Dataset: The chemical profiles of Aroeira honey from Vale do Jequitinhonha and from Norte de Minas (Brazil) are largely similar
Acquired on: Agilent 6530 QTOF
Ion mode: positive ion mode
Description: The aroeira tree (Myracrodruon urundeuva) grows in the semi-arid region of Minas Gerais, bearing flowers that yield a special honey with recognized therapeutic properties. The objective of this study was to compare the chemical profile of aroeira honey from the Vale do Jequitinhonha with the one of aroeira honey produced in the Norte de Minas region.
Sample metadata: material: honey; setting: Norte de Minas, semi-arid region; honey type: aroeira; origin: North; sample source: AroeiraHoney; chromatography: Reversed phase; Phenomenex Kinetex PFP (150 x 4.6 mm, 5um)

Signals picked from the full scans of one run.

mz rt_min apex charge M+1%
547.138 6.62 1.8e3 1 45
194.117 6.62 1.5e3 - -
569.117 6.62 1.5e3 1 34
752.149 6.62 1.5e3 - -
260.082 6.62 1.4e3 - -
143.056 6.62 1.4e3 - -
355.127 6.62 1.3e3 - -
750.160 6.62 1.1e3 - -
106.069 6.63 4.6e3 - -
339.105 6.63 3.4e3 - -
528.143 6.63 3.1e3 - -
549.162 6.63 2.2e3 - -
556.170 6.63 1.9e3 1 35
519.216 6.63 1.8e3 - -
331.151 6.63 1.4e3 - -
544.110 6.63 1.4e3 1 44
373.103 6.63 1.3e3 - -
397.111 6.63 1.1e3 - -
420.035 6.63 1.1e3 - -
855.268 6.63 1.1e3 - -
264.054 6.64 2.2e3 - -
299.114 6.65 1.5e3 - -
250.039 6.65 2.0e3 - -
392.096 6.65 1.4e3 - -
474.186 6.66 1.6e3 - -
317.981 6.66 1.2e3 - -
391.283 6.68 3.7e3 - -
365.105 6.68 1.9e3 - -
122.967 6.68 1.5e3 - -
392.292 6.68 1.1e3 - -
310.084 6.69 1.6e3 - -
546.147 6.69 1.4e3 - -
454.168 6.69 1.3e3 - -
320.123 6.70 5.1e3 - -
302.115 6.70 4.5e3 - -
121.029 6.70 2.9e3 - -
321.142 6.70 2.6e3 - -
279.159 6.70 1.7e3 - -
261.045 6.70 1.1e3 - -
232.133 6.71 2.6e3 - -
184.097 6.72 1.7e3 - -
258.066 6.72 1.2e3 - -
273.182 6.72 1.1e3 - -
153.136 6.73 1.3e3 - -
156.138 6.73 1.3e3 - -
339.151 6.73 1.2e3 - -
202.107 6.74 3.4e3 - -
297.241 6.74 1.8e3 - -
244.099 6.74 1.2e3 - -
265.023 6.75 1.7e3 - -
353.303 6.75 1.4e3 - -
315.156 6.75 1.4e3 - -
414.270 6.76 1.6e3 - -
283.121 6.78 3.0e3 - -
270.969 6.78 1.1e3 - -
446.203 6.79 1.8e3 - -
109.942 6.81 1.1e3 - -
441.801 6.81 1.1e3 - -
134.097 6.81 1.5e3 - -
152.903 6.81 1.4e3 - -
149.057 6.82 2.3e3 - -
152.981 6.82 1.6e3 - -
409.159 6.82 1.2e3 - -
236.149 6.82 1.1e3 - -
140.958 6.83 1.2e3 - -
110.071 6.84 4.9e3 - -
274.117 6.84 2.0e3 - -
342.107 6.84 1.9e3 - -
185.111 6.84 1.3e3 - -
230.129 6.85 1.9e3 - -
156.077 6.85 1.4e3 - -
256.107 6.85 1.4e3 - -
176.070 6.85 1.3e3 - -
166.959 6.85 1.2e3 - -
395.181 6.85 1.2e3 - -
140.984 6.85 1.1e3 - -
138.964 6.86 1.5e3 - -
501.158 6.87 1.9e3 - -
107.072 6.87 1.6e3 - -
148.075 6.87 1.2e3 - -
263.105 6.87 1.1e3 - -
173.107 6.87 3.2e3 - -
262.108 6.87 2.5e3 - -
134.059 6.87 1.8e3 - -
116.932 6.87 1.5e3 - -
131.065 6.87 1.4e3 - -
221.092 6.88 4.9e3 - -
188.071 6.88 1.3e3 - -
157.076 6.89 2.0e3 - -
205.095 6.89 1.1e3 - -
126.948 6.89 1.1e3 - -
204.064 6.89 1.1e3 - -
234.111 6.90 2.2e3 - -
252.124 6.90 1.4e3 - -
529.151 6.90 1.4e3 - -
284.150 6.91 3.8e3 1 31
146.060 6.91 3.7e3 - -
281.121 6.91 3.5e3 - -
174.055 6.91 2.8e3 - -
232.134 6.91 2.7e3 1 22
